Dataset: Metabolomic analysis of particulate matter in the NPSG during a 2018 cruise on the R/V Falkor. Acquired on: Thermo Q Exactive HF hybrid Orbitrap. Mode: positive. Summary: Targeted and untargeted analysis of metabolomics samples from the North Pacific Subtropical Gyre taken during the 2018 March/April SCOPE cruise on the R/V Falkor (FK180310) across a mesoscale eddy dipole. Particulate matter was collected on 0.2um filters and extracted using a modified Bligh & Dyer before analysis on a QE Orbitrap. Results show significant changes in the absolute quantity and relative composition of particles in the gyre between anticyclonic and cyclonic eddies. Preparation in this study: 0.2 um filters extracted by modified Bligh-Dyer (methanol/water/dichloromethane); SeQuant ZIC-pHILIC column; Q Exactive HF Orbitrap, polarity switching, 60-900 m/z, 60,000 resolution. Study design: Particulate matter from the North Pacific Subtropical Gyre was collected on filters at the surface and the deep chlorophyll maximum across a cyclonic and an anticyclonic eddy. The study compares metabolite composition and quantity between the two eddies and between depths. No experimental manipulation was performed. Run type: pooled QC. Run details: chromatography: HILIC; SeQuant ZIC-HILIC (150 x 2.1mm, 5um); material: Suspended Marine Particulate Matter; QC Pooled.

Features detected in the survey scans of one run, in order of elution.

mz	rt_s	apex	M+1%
228.069	1275	3.0e4	-
150.091	1275	2.6e4	-
151.035	1276	4.8e4	-
225.984	1276	3.5e4	-
209.117	1276	3.1e4	-
345.916	1276	3.0e4	-
88.051	1277	2.9e4	-
179.997	1279	6.9e4	-
102.034	1280	1.9e5	-
368.897	1281	9.3e4	-
267.977	1281	5.2e4	-
303.926	1281	4.8e4	-
185.081	1281	2.9e4	-
311.966	1281	2.6e4	-
154.948	1282	6.8e4	-
370.895	1282	4.0e4	-
369.898	1282	4.0e4	-
434.869	1282	3.9e4	-
222.024	1282	2.8e4	-
221.023	1285	1.1e5	-
632.783	1285	3.6e4	-
416.871	1286	1.3e5	-
195.975	1286	1.1e5	-
482.843	1286	8.6e4	29
458.828	1286	3.3e4	-
219.989	1287	1.9e5	-
548.815	1287	6.0e4	54
654.779	1287	5.7e4	-
720.753	1287	4.2e4	-
506.831	1287	4.0e4	-
392.855	1287	3.8e4	-
239.964	1287	3.6e4	-
197.154	1287	2.7e4	-
80.980	1288	1.8e5	-
98.991	1288	1.3e5	-
140.017	1288	1.2e5	-
178.963	1288	1.1e5	-
222.953	1288	9.8e4	-
466.840	1288	7.4e4	-
572.804	1288	6.3e4	-
234.077	1288	5.8e4	-
220.990	1288	5.1e4	-
245.969	1288	4.6e4	-
592.799	1288	4.2e4	-
219.956	1288	3.4e4	-
165.064	1288	3.4e4	-
418.868	1288	3.2e4	-
224.950	1288	3.2e4	-
179.964	1288	3.1e4	-
228.232	1288	3.1e4	-
220.920	1289	1.3e5	-
218.955	1289	1.2e5	-
165.012	1289	1.2e5	-
246.932	1289	7.4e4	-
497.830	1289	6.8e4	-
261.946	1289	5.8e4	-
477.835	1289	5.8e4	-
196.973	1289	5.8e4	-
221.987	1289	5.4e4	-
583.799	1289	4.6e4	-
313.996	1289	3.9e4	-
444.852	1289	3.5e4	-
160.965	1290	2.0e5	-
350.899	1290	1.6e5	36
570.809	1290	1.2e5	-
326.884	1290	6.6e4	-
163.996	1290	3.7e4	-
136.076	1290	3.3e4	-
141.996	1290	2.8e4	-
548.866	1291	2.2e5	-
424.866	1291	1.9e5	-
374.858	1291	1.8e5	-
632.848	1291	1.4e5	-
260.912	1291	1.1e5	-
288.924	1291	6.8e4	-
163.978	1291	6.6e4	-
300.905	1291	5.0e4	-
82.978	1291	4.1e4	-
104.083	1292	7.9e4	-
154.990	1293	1.4e5	-
